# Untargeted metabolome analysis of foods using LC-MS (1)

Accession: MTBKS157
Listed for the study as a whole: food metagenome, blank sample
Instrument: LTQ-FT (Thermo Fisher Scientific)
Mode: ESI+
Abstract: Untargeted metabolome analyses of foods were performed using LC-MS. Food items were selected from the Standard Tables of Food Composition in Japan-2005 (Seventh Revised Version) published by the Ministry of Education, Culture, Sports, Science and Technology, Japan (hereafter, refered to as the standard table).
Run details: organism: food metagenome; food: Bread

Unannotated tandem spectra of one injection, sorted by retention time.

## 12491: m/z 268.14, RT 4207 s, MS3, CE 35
212.1367 100
252.2581 9
183.9964 2

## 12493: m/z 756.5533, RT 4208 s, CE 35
738.5388 100
684.7000 76
726.6756 69
722.1047 63
720.0650 44
466.4816 37
643.5095 33
737.7355 25
594.5099 24
450.4857 22
385.4669 21
712.5974 18
369.4064 17
432.3584 16

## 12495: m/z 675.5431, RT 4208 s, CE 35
658.6343 100
595.3553 49
626.3554 34
318.3187 30
617.3198 22
616.5367 17
591.3683 14
631.4576 13
596.6108 13
512.7390 10
532.8603 8
429.9699 7

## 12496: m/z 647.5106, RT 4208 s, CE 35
184.0949 100
629.3842 88
636.1740 35
478.7074 12
267.0237 11
460.9669 10
198.9769 9
631.0281 7
481.0883 6
589.0261 6
638.3411 6
338.7792 5
283.3296 4
544.8060 4

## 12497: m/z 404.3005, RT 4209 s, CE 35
355.1765 100
337.2298 47
369.3593 21
373.0327 10
340.8502 7
349.9553 6
311.3013 4
325.7905 4
351.3885 4
383.3668 3
323.1788 3
305.2418 3
362.3384 3
251.1589 3

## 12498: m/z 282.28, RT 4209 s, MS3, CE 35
264.3817 100
252.2480 57
265.3154 14
211.0555 14
247.2220 7
135.0609 4
96.0986 3
163.1846 3
120.9593 2
149.1849 2
92.9910 2

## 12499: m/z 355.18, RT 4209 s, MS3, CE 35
337.3837 100
243.2159 9
119.1511 8
159.3598 7
123.0916 7
122.1544 7
295.5350 6
210.8842 5
336.7661 5
173.0841 4

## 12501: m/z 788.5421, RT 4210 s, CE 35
603.4770 100

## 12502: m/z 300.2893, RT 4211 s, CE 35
282.2789 100

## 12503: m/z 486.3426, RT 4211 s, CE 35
468.3146 100
450.3001 8

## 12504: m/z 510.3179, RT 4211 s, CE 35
492.4251 100
184.1487 21
416.3730 5
357.7922 5
493.3487 4
353.1428 3
463.6728 3
466.6841 3

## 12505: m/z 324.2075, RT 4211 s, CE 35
268.1404 100
212.1220 3

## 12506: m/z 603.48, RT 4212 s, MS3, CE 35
265.3900 100
263.2934 58
247.2665 53
529.5671 53
341.3592 24
186.9147 24
267.1011 22
319.2843 20
511.9662 15
339.4523 14
207.1699 13
261.3977 11
221.0918 9
175.2250 9

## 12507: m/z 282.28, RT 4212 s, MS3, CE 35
264.2951 100
252.3542 58
265.2401 18
211.1255 10
135.0331 5
106.8216 4
120.9847 4
212.4096 3
184.1472 3
123.0209 2
247.2130 2

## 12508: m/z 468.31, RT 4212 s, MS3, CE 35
450.3643 100
402.3611 15
432.4250 6
307.2220 5
324.3287 2

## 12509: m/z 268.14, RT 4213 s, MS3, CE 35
212.0314 100
252.2093 7

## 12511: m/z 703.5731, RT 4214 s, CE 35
685.5281 100
686.6869 50
657.9690 6
647.1708 5
282.1121 5
575.9210 4
643.2453 3
544.2653 3
300.3709 2

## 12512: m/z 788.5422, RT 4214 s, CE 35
603.5345 100

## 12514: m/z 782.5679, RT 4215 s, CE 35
715.9387 100
695.4149 49
698.5614 44
464.1342 34
351.3621 27
670.1277 27
704.8599 26
652.1747 22
636.2195 18
511.3137 14
520.9728 12
448.4105 11
764.1614 11
746.2838 9

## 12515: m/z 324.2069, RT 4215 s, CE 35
268.1578 100
212.1312 3

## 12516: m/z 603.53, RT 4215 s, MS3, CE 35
263.2236 100
529.6772 69
504.2258 58
247.1740 57
265.3084 53
319.1892 47
339.5573 43
267.0519 39
323.4438 33
189.2138 25
389.5497 25
249.4520 15
375.3100 15
280.4958 13

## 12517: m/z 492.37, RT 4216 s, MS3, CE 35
415.4429 100
225.0983 93
309.3377 41
334.9874 40
235.3504 39
162.7808 22
181.1351 21
324.4178 15
433.4544 12
449.0566 12
253.3043 9
475.0318 7
217.2179 7
418.4259 6

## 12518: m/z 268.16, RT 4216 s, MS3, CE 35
212.0592 100
252.1869 6

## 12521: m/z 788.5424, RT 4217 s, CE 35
603.5782 100

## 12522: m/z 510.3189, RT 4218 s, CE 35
492.3720 100
184.0332 22

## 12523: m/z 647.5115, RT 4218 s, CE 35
184.0199 100
629.4699 72
611.0514 23
627.8045 22
295.2864 20
389.7177 14
484.4843 14
540.8076 12
340.3721 9
282.2901 7
300.2357 7
598.3721 6
548.3505 5
573.7007 5

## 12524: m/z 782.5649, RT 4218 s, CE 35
759.1213 100
633.9320 60
580.4900 59
701.8097 46
738.6154 43
522.5546 39
555.5372 35
702.9854 35
538.3686 26
597.5165 21
641.7161 20
638.1947 18
647.8877 17
764.4018 15

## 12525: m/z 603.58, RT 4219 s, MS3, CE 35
265.1486 100
263.2982 40
319.2373 31
266.9952 28
341.5062 27
247.2564 27
529.4782 24
275.2217 23
320.9408 17
209.2603 14
235.2679 13
323.5349 12
585.2199 11
511.8765 10

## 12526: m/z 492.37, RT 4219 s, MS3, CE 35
415.3712 100
335.0514 41
309.3062 32
225.0718 26
433.3003 12
464.3670 9
181.0601 8
473.7246 5
474.6606 5
162.8405 5
198.9276 5
446.3529 5
235.5152 3

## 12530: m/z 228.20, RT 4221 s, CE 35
193.0898 100
211.0953 78
210.1978 47
175.0900 47
109.0569 2
97.1000 2

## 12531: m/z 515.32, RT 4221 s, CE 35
497.0163 100
423.1274 41
450.1635 40
385.9918 34
405.1896 29
497.7673 23
387.1438 21
301.1068 18
468.3400 16
278.9317 13
373.2256 13
455.1610 12

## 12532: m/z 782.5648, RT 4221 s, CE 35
738.2734 100
764.3052 67
715.8383 61
560.7501 44
641.5677 27
670.6877 25
679.1563 11
557.5192 11
336.3163 8
430.0961 8

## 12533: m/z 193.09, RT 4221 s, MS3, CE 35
175.1463 100
94.9555 6
80.7848 5
135.0359 5
119.0779 4
109.0020 4
146.9365 4
133.0017 4
111.0293 3
121.1467 2

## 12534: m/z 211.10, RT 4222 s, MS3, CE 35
193.1528 100
175.1467 65
151.1105 4
165.0936 3
108.9398 2
118.9714 2

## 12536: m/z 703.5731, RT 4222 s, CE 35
686.5459 100
687.5766 67
631.2606 4
648.4005 4
655.9429 4
625.9341 4
448.2113 3
425.0325 3
372.3608 3
669.2838 3
491.4586 2

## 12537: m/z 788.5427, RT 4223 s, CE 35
604.5712 100
603.5947 52
626.0895 3
729.7693 2

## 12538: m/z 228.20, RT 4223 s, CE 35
193.0656 100
211.0961 86
175.1039 48
210.1022 35
151.0993 2
132.8962 2
95.0004 2
147.0611 2

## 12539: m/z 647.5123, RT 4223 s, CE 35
184.0549 100
436.3195 82
629.2568 54
562.5669 45
580.3580 36
345.1904 31
482.4960 31
394.3995 21
604.5974 21
589.7234 18
516.8776 16
367.3176 16
511.4127 15
594.2418 13

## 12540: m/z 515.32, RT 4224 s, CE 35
497.1440 100
423.2297 62
405.3319 38
455.2902 17
383.6935 15
469.3585 14
409.4828 14
506.5668 13
327.4056 12
369.3329 11
497.9049 10
490.8725 10
504.3813 10
449.8345 10

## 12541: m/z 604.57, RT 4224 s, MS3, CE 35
265.3956 100
530.6409 87
266.1317 74
555.0976 64
267.7788 50
199.1133 36
319.6481 36
246.6097 35
264.0639 29
256.2647 22
213.8648 18
212.9703 17
342.4268 14
321.3704 10

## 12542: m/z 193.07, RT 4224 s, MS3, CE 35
175.1176 100
133.0634 9
135.1443 5
121.0962 3
137.1334 2
109.0211 2

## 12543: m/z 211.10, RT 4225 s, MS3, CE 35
193.1724 100
175.1244 49
147.1596 4
151.0568 3
129.0969 3
108.9823 3

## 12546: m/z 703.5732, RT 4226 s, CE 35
686.5777 100
687.5087 61
475.3366 16
235.1699 12
301.1530 8
443.4679 8
627.2950 7
643.2260 7
588.5547 6
547.7881 6
691.1848 6
601.0795 5
647.1995 5
585.2802 5

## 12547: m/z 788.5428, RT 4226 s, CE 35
604.6384 100
603.6465 28

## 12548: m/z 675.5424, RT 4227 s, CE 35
621.1602 100
590.2181 37
553.3505 32
657.4815 25
556.3141 24
301.0293 22
615.1565 12
494.5788 12
585.4847 11
629.2523 10

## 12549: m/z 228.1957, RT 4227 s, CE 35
193.1523 100
211.0813 86
175.0686 53
210.2378 38
151.0980 4
186.8416 3

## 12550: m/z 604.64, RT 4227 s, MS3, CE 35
266.3495 100
390.3898 69
320.3834 65
417.1694 59
530.7812 56
381.6094 55
575.7711 51
375.5120 35
340.6808 32
341.5044 25

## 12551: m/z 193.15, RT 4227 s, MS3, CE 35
175.0817 100
133.0618 4
118.9586 4
147.0187 3
94.9198 3
135.0112 3
108.9164 3
121.0574 3
148.9996 2

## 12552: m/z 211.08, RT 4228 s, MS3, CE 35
193.1216 100
175.1896 59
147.0469 7
155.1727 5
133.1143 5
80.9995 3
134.8464 3
68.3156 3
96.9804 2
128.9880 2
109.0216 2
123.2453 2
153.9812 2

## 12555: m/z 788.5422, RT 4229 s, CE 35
604.4991 100
603.4994 39
605.1216 3
764.0546 2
377.1598 2

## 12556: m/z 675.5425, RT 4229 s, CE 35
657.4709 100
622.4714 20
623.0909 12
575.7862 10
639.7424 7
311.1754 7
340.2602 6
239.2860 5
583.2614 5
658.5709 5
433.1380 4
495.5089 3

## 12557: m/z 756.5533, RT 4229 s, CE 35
443.8674 100
720.3371 56
590.4180 49
502.4868 25
697.4218 25
738.1946 21

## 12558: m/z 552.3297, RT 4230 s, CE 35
534.5649 100
518.2863 83
516.4136 51
533.7510 36
394.2941 14
184.1071 13
434.1790 6
535.2604 4
448.3389 4
461.9260 4
543.4567 3
542.5873 3
503.3311 3
375.1112 3

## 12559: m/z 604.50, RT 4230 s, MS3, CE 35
319.3688 100
245.3580 69
175.2619 58
203.2585 58
266.4055 32
247.3961 31
341.4791 29
193.3445 27
260.1818 22
265.1983 20
277.1943 18
322.5358 18
267.2176 17
187.2874 12

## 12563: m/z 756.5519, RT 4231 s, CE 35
716.5757 100
610.5065 75
598.7945 69
729.4778 50
421.9285 46
283.9857 36
742.6617 34
392.3554 31
509.2880 25
601.5270 25
603.6410 21
703.5934 21
711.9972 19
520.5078 18

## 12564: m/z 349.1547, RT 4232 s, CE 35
232.1082 100
317.2395 29
188.1077 17
318.0762 2
332.3652 2

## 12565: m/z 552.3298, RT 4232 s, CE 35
534.3621 100
518.3390 53
516.3041 32
533.3961 17
184.0665 10
434.3596 9
394.2469 7
535.1900 7
543.6910 5
498.2812 4
542.4838 3
521.0684 3
363.0059 3
391.4424 3

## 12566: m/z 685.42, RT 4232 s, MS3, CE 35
626.4979 100
502.4257 39
667.5618 14
516.4827 11
371.1974 10
255.9901 10
251.3714 10
264.3957 9
638.2841 7
670.3505 7

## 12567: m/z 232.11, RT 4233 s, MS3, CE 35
214.1014 100
202.0708 10
172.0472 7

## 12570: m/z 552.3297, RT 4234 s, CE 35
534.3212 100
518.4253 67
516.3244 25
498.2974 15
394.2320 13
412.1464 12
434.4218 8
521.3026 6
512.1427 6
462.1576 6
543.2265 4
452.1949 4
425.2242 4
535.2001 4

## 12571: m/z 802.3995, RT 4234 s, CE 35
556.2098 100
784.1025 87
766.2601 68
586.2121 48
466.1749 23
787.7086 22
773.5292 11
555.5530 10
640.4713 9
756.4811 8
250.0791 7
478.2859 7
622.2346 7
748.5294 7

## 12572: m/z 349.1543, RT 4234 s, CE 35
232.0152 100
317.1723 45
188.1207 12
316.2299 8
331.0286 7

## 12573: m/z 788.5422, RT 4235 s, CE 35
605.5698 100
635.3806 29
326.2084 14
620.8824 14
394.8080 10
629.5138 10
756.5276 9
371.4597 5
652.4037 5
755.5013 4

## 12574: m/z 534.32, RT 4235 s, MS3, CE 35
516.3604 100
184.0651 46
394.2241 39
474.2749 13
434.3531 13
380.2719 7
526.2084 7
381.6948 5
475.3295 4
372.6092 3

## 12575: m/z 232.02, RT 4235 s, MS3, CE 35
214.0632 100
202.0276 17
172.0557 5

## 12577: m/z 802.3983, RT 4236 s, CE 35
556.2659 100
784.1238 91
766.1891 47
586.2673 23
478.1967 11
604.2556 9
466.1734 9
448.1404 7
622.2519 7
337.1568 7
430.2715 5
768.8829 5
538.4073 4
784.7853 4

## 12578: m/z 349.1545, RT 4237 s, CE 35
232.1103 100
317.0757 17
188.0825 15

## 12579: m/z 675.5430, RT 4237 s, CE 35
658.3456 100
660.7582 42
589.4752 33
294.1773 24
657.4388 23
659.3041 23
627.6129 22
637.7192 20
612.8979 19
446.4249 17
544.6236 17
629.9479 15
470.0695 15
530.0979 13

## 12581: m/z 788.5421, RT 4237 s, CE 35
605.5986 100
604.5856 32
603.5069 14
777.8913 7
351.3882 7
773.7163 6
518.5029 6
684.8807 3
631.4857 3
658.7920 2
754.2838 2
715.0611 2

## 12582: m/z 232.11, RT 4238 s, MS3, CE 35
214.1181 100
202.1084 17
153.9385 6

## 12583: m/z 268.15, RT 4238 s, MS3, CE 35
212.0507 100
252.1892 4

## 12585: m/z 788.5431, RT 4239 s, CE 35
603.5777 100
444.2756 2

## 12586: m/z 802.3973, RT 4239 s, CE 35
784.2783 100
556.2611 68
766.2050 55
466.0799 23
448.2610 23
586.2556 21
604.2573 14
337.4100 12
622.1429 8
478.4478 7
748.2348 7
756.2430 5
430.1967 4
640.2302 4

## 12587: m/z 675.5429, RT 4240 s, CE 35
642.9802 100
507.5460 42
657.7809 31

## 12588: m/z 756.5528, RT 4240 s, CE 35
739.3735 100
659.3808 78
553.1214 51
695.3371 42
616.7113 39
351.1215 21
511.4527 20
497.4547 20

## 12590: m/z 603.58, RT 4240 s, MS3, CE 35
265.1640 100
263.0600 88
529.6660 59
341.5572 50
245.4208 50
267.0600 30
177.1979 25
493.5607 20
248.9496 17
547.1255 17
235.2807 17
319.0786 16
285.3071 14
207.2824 14

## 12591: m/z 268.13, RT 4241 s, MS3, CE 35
212.1041 100
252.2979 4

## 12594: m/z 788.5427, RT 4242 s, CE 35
603.5638 100
690.6109 2

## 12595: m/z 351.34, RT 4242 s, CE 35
334.3492 100

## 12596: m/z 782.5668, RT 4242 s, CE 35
649.2449 100
711.8630 88
738.6840 75
579.6826 48
764.2459 39
729.2116 31
351.2051 25
677.5825 25
529.0007 24
525.2805 21
472.5094 16
749.2636 15
315.2820 10

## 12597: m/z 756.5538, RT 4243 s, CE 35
657.6738 100
574.6027 65
623.4212 64
425.2804 60
518.4833 49
707.6238 42
616.8920 36
277.0314 33
501.4146 20
496.3681 18
739.7824 16
596.4757 14
585.6257 14

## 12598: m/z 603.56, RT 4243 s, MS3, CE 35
265.3005 100
267.3400 90
263.5036 84
283.1926 65
341.4534 55
339.3813 49
245.3070 46
243.4317 26
319.5294 22
321.0034 11
266.6227 10
529.6400 8

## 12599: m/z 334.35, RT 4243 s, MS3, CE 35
292.4038 100
317.3046 87
275.4362 50
147.0090 46
161.0446 42
198.3221 38
177.2470 36
263.4001 33
245.4857 30
148.8832 27
170.0709 26
210.2987 25
140.1580 24
154.0952 23

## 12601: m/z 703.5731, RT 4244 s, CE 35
685.4556 100
686.5483 53
599.3217 4
627.1148 4
447.8253 2

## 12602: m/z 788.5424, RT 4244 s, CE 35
603.5081 100

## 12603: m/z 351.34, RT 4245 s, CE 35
334.3633 100
333.4164 2

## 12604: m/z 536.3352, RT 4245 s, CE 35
518.3575 100
184.0911 16
408.1418 4
236.9149 3
353.1201 2

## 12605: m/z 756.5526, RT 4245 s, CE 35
527.8604 100
739.2590 81
256.9658 77
721.3685 58
624.5895 44
645.0811 43
716.3586 33
574.1298 30
490.5208 21
595.3672 13

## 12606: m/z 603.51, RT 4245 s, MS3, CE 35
265.2322 100
263.3041 94
267.0046 54
529.5541 51
244.7797 41
343.9233 37
247.1154 29
189.2067 28
341.6414 26
193.1014 21
319.3920 19
547.4653 18
357.4287 17
320.9719 14

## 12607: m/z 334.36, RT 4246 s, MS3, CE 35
292.2929 100
317.4086 68
224.2935 42
238.1809 20
121.0009 20
275.3725 19
168.3155 19
135.1297 19
133.0010 18
245.2887 18
250.4378 18
236.3576 18
147.0292 17
182.3498 17

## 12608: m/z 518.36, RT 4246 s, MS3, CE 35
459.3246 100
261.3223 23
183.2721 20
427.3712 11
242.5989 11
239.8932 9
243.6187 7
289.2472 7
232.1941 5
317.5859 4
162.9674 3
